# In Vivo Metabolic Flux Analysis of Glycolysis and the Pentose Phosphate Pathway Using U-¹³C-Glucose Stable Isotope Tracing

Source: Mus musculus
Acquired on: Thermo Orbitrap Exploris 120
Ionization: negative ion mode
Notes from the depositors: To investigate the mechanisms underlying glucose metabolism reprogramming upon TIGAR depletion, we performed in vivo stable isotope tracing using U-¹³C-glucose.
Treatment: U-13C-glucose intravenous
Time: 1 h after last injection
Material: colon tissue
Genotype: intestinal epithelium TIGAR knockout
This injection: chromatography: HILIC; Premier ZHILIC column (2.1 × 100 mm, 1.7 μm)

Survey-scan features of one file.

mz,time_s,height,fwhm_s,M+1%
143.869,203,3.8e5,2,-
85.029,203,3.8e5,11,-
119.947,203,3.7e5,1,-
84.951,203,3.3e5,2,-
226.012,203,3.2e5,2,-
112.052,203,3.0e5,14,-
145.866,203,2.7e5,1,-
73.030,203,2.5e5,9,-
258.837,203,2.4e5,1,-
174.829,203,2.3e5,4,-
145.014,203,2.1e5,4,-
201.802,203,2.0e5,2,-
210.983,203,2.0e5,4,-
199.805,203,6.8e5,3,-
102.056,203,2.3e5,4,-
177.903,203,4.3e5,2,-
146.863,203,3.1e5,2,-
146.966,204,3.0e5,1,-
190.859,204,2.1e5,2,-
219.845,204,2.7e5,2,-
121.944,204,2.5e5,1,-
257.819,204,2.4e5,1,-
255.822,204,2.2e5,1,-
168.989,204,2.1e5,57,-
119.947,204,7.6e5,2,-
201.026,205,1.4e6,6,14
146.966,205,6.7e5,2,-
116.972,205,3.1e5,1,-
208.986,205,2.8e5,2,-
319.080,205,2.8e5,4,-
217.003,205,6.7e5,6,8
99.009,205,5.9e5,2,-
142.999,205,1.0e6,2,-
116.972,206,4.0e5,1,-
172.958,206,2.7e5,2,-
135.921,206,2.1e5,1,-
85.004,206,7.4e5,6,-
132.946,206,5.6e5,4,-
154.947,206,3.5e5,2,-
112.986,206,2.4e5,3,-
159.965,206,3.8e5,2,-
234.976,206,3.5e5,7,8
185.022,207,1.1e6,1,5
221.031,207,9.6e5,1,-
92.034,207,8.8e5,2,-
235.974,207,4.8e5,4,-
208.119,207,3.9e5,1,-
119.017,207,3.6e5,1,-
283.104,207,2.9e5,1,12
71.014,207,2.8e5,3,-
426.877,208,3.2e5,6,-
82.762,208,4.1e5,1,-
590.832,208,3.2e5,11,-
494.956,208,2.3e5,6,-
622.831,208,2.2e5,6,-
71.875,209,9.4e5,1,-
328.900,209,4.2e5,5,-
506.888,209,3.3e5,12,-
604.865,209,3.1e5,11,-
820.783,209,2.2e5,2,-
89.024,209,1.8e6,2,-
650.872,209,1.7e6,3,18
846.826,209,1.2e6,3,25
552.894,209,1.0e6,3,15
1040.782,209,1.0e6,3,28
1039.785,209,6.1e5,2,-
82.762,209,6.1e5,2,-
142.975,209,4.5e5,4,-
93.648,209,3.5e5,2,-
82.984,209,2.8e5,3,-
624.829,209,2.5e5,3,-
396.979,209,2.3e5,6,-
886.762,209,2.3e5,6,-
120.032,209,2.3e5,47,-
720.809,209,2.2e5,6,-
818.785,209,2.2e5,4,-
748.849,209,1.6e6,3,-
454.918,209,1.2e6,3,11
71.875,209,1.1e6,2,-
356.941,209,8.6e5,4,16
944.804,209,6.9e5,4,32
72.097,209,4.6e5,3,-
201.071,209,4.4e5,4,-
408.911,209,4.3e5,11,-
338.929,209,4.0e5,3,-
436.906,209,3.2e5,5,-
632.860,209,2.4e5,4,-
202.079,210,1.8e6,4,-
203.087,210,9.5e5,4,-
982.740,210,4.6e5,7,30
139.976,210,2.2e5,4,-
330.898,210,2.2e5,5,-
1038.783,210,1.2e6,3,-
310.934,210,3.8e5,10,-
749.853,210,3.3e5,3,-
686.811,211,9.8e5,11,21
882.765,211,8.6e5,8,-
884.763,211,6.4e5,8,-
630.902,211,6.0e5,8,-
203.082,211,2.7e5,4,-
524.854,211,2.6e5,5,-
826.856,211,2.5e5,7,-
632.900,211,2.3e5,8,-
141.017,211,1.7e6,2,-
299.003,211,2.8e5,7,-
980.741,211,5.1e5,7,-
588.834,212,6.2e5,12,-
112.052,212,3.7e5,8,-
784.788,212,8.9e5,9,20
532.925,212,4.8e5,8,-
336.971,212,1.1e6,9,-
728.879,212,4.1e5,8,-
434.948,212,8.3e5,9,15
238.994,212,6.1e5,9,-
201.025,213,9.7e5,8,-
223.082,214,5.1e5,3,11
163.061,214,2.0e5,3,-
195.044,214,2.1e5,3,21
419.064,215,1.0e6,4,18
418.067,215,3.3e5,4,-
89.024,215,2.0e6,3,-
132.946,215,2.9e5,2,-
115.051,215,3.2e5,2,-
88.040,215,4.1e5,3,-
459.221,215,2.4e5,3,18
235.974,216,5.2e5,8,9
151.018,216,2.8e5,2,-
221.031,216,1.3e6,4,6
208.119,216,5.2e5,4,8
119.017,216,4.5e5,5,7
85.029,216,2.6e5,5,-
242.044,216,6.3e5,2,7
670.837,216,2.4e5,9,-
768.814,216,2.0e5,9,-
134.047,217,3.2e5,22,-
141.017,217,2.0e6,1,-
201.025,217,8.7e5,2,-
112.052,217,3.2e5,3,-
159.965,217,4.4e5,6,-
234.976,217,3.3e5,19,-
132.946,218,2.8e5,7,-
201.026,218,8.1e5,11,-
85.004,219,5.8e5,8,-
102.056,219,5.3e5,3,5
87.009,219,4.6e5,2,-
173.057,221,5.0e5,4,19
173.009,221,6.9e5,2,-
158.939,222,3.0e5,13,-
154.947,222,7.2e5,10,-
196.994,222,2.6e5,12,-
172.958,222,4.8e5,10,-
92.034,222,4.5e5,14,-
191.020,222,4.3e5,2,-
145.014,222,3.0e5,2,-
72.993,222,2.1e5,2,-
89.024,223,2.1e6,5,-
166.029,223,1.1e6,3,4
242.044,223,8.9e5,5,9
129.019,223,1.1e6,10,-
179.056,223,6.5e5,2,-
103.004,223,4.6e5,2,-
170.046,223,5.3e5,4,8
290.088,223,3.1e5,5,16
262.093,223,2.7e5,5,15
353.119,223,2.1e5,3,-
87.009,224,1.8e6,4,5
105.019,224,1.7e6,4,9
191.020,224,4.7e5,3,-
108.029,224,4.3e5,5,-
220.119,224,3.9e5,3,-
332.099,224,3.6e5,3,16
85.004,224,3.5e5,1,-
146.082,224,1.3e6,3,7
112.986,224,2.6e5,12,-
173.009,224,9.9e5,4,8
101.024,224,3.5e5,4,-
199.001,224,2.5e5,3,-
168.989,224,2.1e5,19,-
139.051,224,3.0e5,2,8
182.057,224,2.1e5,4,-
142.999,225,1.4e6,6,-
179.056,225,9.1e5,4,8
226.996,225,4.6e5,7,-
99.009,225,4.3e5,4,5
163.025,225,2.5e5,9,-
73.030,225,2.1e5,24,-
85.004,225,3.7e5,3,-
300.040,225,1.1e6,4,9
130.051,226,1.3e6,3,6
173.093,227,1.1e6,2,9
116.929,227,7.5e5,12,-
166.013,227,3.9e5,4,-
165.005,227,2.3e5,4,-
124.015,227,4.1e5,1,-
79.957,227,2.4e5,1,-
224.959,227,4.2e5,2,-
221.984,227,3.5e5,2,-
206.010,227,2.7e5,2,-
168.024,228,1.8e6,1,-
208.985,228,6.1e5,1,-
105.019,228,5.8e5,2,-
194.906,228,5.0e5,4,-
115.004,228,3.3e5,5,-
79.957,228,1.4e6,1,-
125.011,228,7.2e5,1,11
335.049,228,1.7e6,2,12
612.919,228,4.6e5,1,-
596.945,228,4.5e5,1,-
449.948,228,4.2e5,1,-
433.974,228,3.9e5,1,-
580.971,228,2.3e5,1,-
574.963,228,6.0e5,1,-
126.012,228,4.3e5,1,-
558.989,228,4.0e5,2,-
169.025,228,3.0e5,2,-
824.993,228,2.6e5,1,29
809.019,228,2.2e5,1,-
537.007,229,1.1e6,2,12
168.018,229,7.0e5,2,-
787.037,229,6.6e5,2,18
71.014,229,6.6e5,3,-
411.993,229,6.0e5,2,-
105.019,229,5.4e5,4,-
136.892,229,5.1e5,3,-
662.022,229,4.2e5,2,-
912.051,229,3.2e5,2,-
267.946,229,2.4e5,2,-
96.020,229,2.3e5,2,-
134.895,229,1.5e6,2,-
248.936,229,1.3e6,2,-
75.009,229,3.3e5,6,-
244.940,229,5.9e5,2,-
87.009,229,3.7e5,3,-
135.895,229,2.0e5,2,-
89.024,229,1.6e6,3,-
226.929,229,4.5e5,4,-
1005.164,229,3.9e5,3,-
268.094,229,2.8e5,2,-
136.033,229,2.6e5,5,-
146.018,229,2.5e5,2,-
874.095,230,1.5e6,2,22
179.056,230,9.0e5,6,-
72.993,230,5.2e5,4,-
205.922,230,5.6e5,2,-
999.109,230,4.4e5,3,34
223.933,230,2.9e5,4,-
624.066,230,1.6e6,3,16
880.150,230,8.8e5,3,26
111.009,230,4.2e5,4,-
80.965,230,3.9e5,4,-
168.989,230,2.5e5,5,-
1011.219,230,2.3e5,2,-
128.008,230,2.1e5,2,-
125.005,231,1.4e6,3,-
886.205,231,6.4e5,2,26
636.175,231,5.8e5,2,-
209.030,231,4.5e5,3,-
150.023,231,3.2e5,2,-
505.106,231,2.1e6,2,11
755.135,231,1.2e6,3,22
380.091,231,1.1e6,2,-
91.050,231,1.1e6,1,-
81.953,231,5.7e5,4,-
106.981,231,5.6e5,4,-
761.190,231,4.8e5,2,-
229.987,231,5.2e5,3,-
892.260,231,3.6e5,2,-
637.178,231,2.3e5,1,-
191.020,232,1.4e6,4,-
511.161,232,4.4e5,2,-
103.004,232,4.0e5,2,-
185.013,232,2.6e5,2,-
135.030,232,1.2e6,5,-
115.004,232,9.6e5,4,-
72.993,232,6.9e5,1,-
209.030,232,6.6e5,2,-
133.014,232,6.3e5,4,-
139.043,232,4.1e5,5,-
101.024,232,3.5e5,2,-
147.030,232,3.0e5,6,-
189.088,232,2.4e5,2,-
119.976,232,9.7e5,2,-
521.033,232,8.0e5,1,-
396.019,232,5.9e5,1,-
211.039,232,3.4e5,2,-
527.088,232,3.2e5,1,-
646.048,232,2.3e5,1,-
89.024,232,1.7e6,3,-
418.001,232,1.3e6,1,-
424.055,232,1.1e6,1,-
293.033,232,4.6e5,3,-
364.092,232,2.6e5,2,-
652.105,232,2.1e5,3,-
90.047,233,1.5e6,2,-
523.067,233,1.2e6,1,-
441.064,233,1.1e6,1,-
85.004,233,5.6e5,2,-
221.030,233,5.1e5,1,-
447.119,233,4.3e5,1,-
116.072,233,2.9e5,4,-
288.013,233,1.9e6,1,-
419.063,233,1.6e6,1,-
583.069,233,1.6e6,2,-
337.060,233,1.4e6,1,-
294.068,233,1.2e6,2,-
255.057,233,6.1e5,1,-
611.125,233,4.8e5,1,-
194.054,233,3.5e5,1,-
826.068,234,1.9e6,1,-
79.449,234,1.6e6,1,-
868.090,234,1.5e6,2,-
501.066,234,1.5e6,1,-
665.072,234,1.4e6,1,-
747.075,234,1.3e6,1,-
908.071,234,9.2e5,1,-
829.078,234,6.2e5,1,-
944.037,234,6.0e5,2,-
862.034,234,1.0e6,2,-
127.001,234,1.3e6,5,-
410.987,234,5.5e5,4,-
608.991,234,5.1e5,7,-
463.012,234,2.9e5,2,-
800.049,234,5.2e5,1,-
96.757,234,4.7e5,2,-
447.035,234,4.1e5,6,-
137.759,234,3.2e5,1,-
283.029,235,5.2e5,4,-
606.897,235,5.2e5,4,-
783.026,235,4.4e5,5,-
76.256,235,2.4e5,2,-
1002.550,235,1.4e6,3,-
70.449,235,1.1e6,4,-
537.017,235,1.1e6,4,-
619.019,235,1.1e6,4,-
932.027,235,1.0e6,2,-
106.784,235,6.0e5,4,-
88.672,235,5.9e5,2,-
732.016,235,4.9e5,7,-
280.979,235,4.7e5,6,-
88.561,235,1.8e6,4,-
961.549,235,1.5e6,2,-
79.561,235,9.1e5,4,-
97.672,235,8.9e5,4,-
1043.552,235,8.6e5,2,-
209.004,235,5.1e5,4,-
977.021,235,5.1e5,2,-
76.256,235,4.4e5,4,-
740.003,235,4.4e5,2,-
634.056,235,3.8e5,4,-
117.258,235,2.8e5,5,-
701.023,235,8.0e5,2,-
116.972,235,5.6e5,5,-
920.547,235,5.5e5,4,-
306.021,235,4.0e5,4,-
920.045,236,1.8e6,2,-
455.013,236,9.7e5,4,-
895.018,236,6.0e5,7,-
444.985,236,4.9e5,5,-
137.759,236,3.8e5,2,-
291.007,236,1.0e6,6,-
119.054,236,5.6e5,4,-
650.013,236,4.3e5,7,-
821.003,236,2.0e6,7,-
985.008,236,1.7e6,6,-
171.027,236,3.5e5,3,-
373.010,237,9.1e5,6,-
1003.051,237,7.8e5,4,-
526.987,237,4.3e5,5,-
1014.530,237,4.1e5,4,-
690.994,237,3.8e5,5,-
656.996,237,1.6e6,8,-
1014.029,237,7.8e5,4,-
345.015,237,4.2e5,7,-
120.032,237,3.0e5,4,-
82.003,237,2.3e5,2,-
739.000,237,1.9e6,8,-
774.075,237,1.8e6,5,28
282.057,237,1.7e6,4,-
485.003,237,1.2e6,8,-
813.015,237,1.1e6,7,-
856.078,237,1.1e6,5,-
574.994,237,9.8e5,6,-
973.028,237,8.2e5,4,69
986.011,237,6.6e5,6,-
938.081,237,6.0e5,5,-
362.982,237,5.7e5,2,-
904.009,237,5.6e5,7,-
427.019,237,4.9e5,6,-
944.036,237,2.9e5,2,-
141.130,237,2.1e5,3,-
279.233,237,2.0e5,2,-
567.006,237,1.9e6,7,19
341.109,237,7.5e5,5,-
509.022,237,6.3e5,8,-
202.074,237,6.2e5,4,-
265.048,237,5.9e5,6,-
606.907,237,3.3e5,2,-
481.983,237,2.3e5,2,-
74.025,238,1.7e6,4,-
141.021,238,1.5e6,2,-
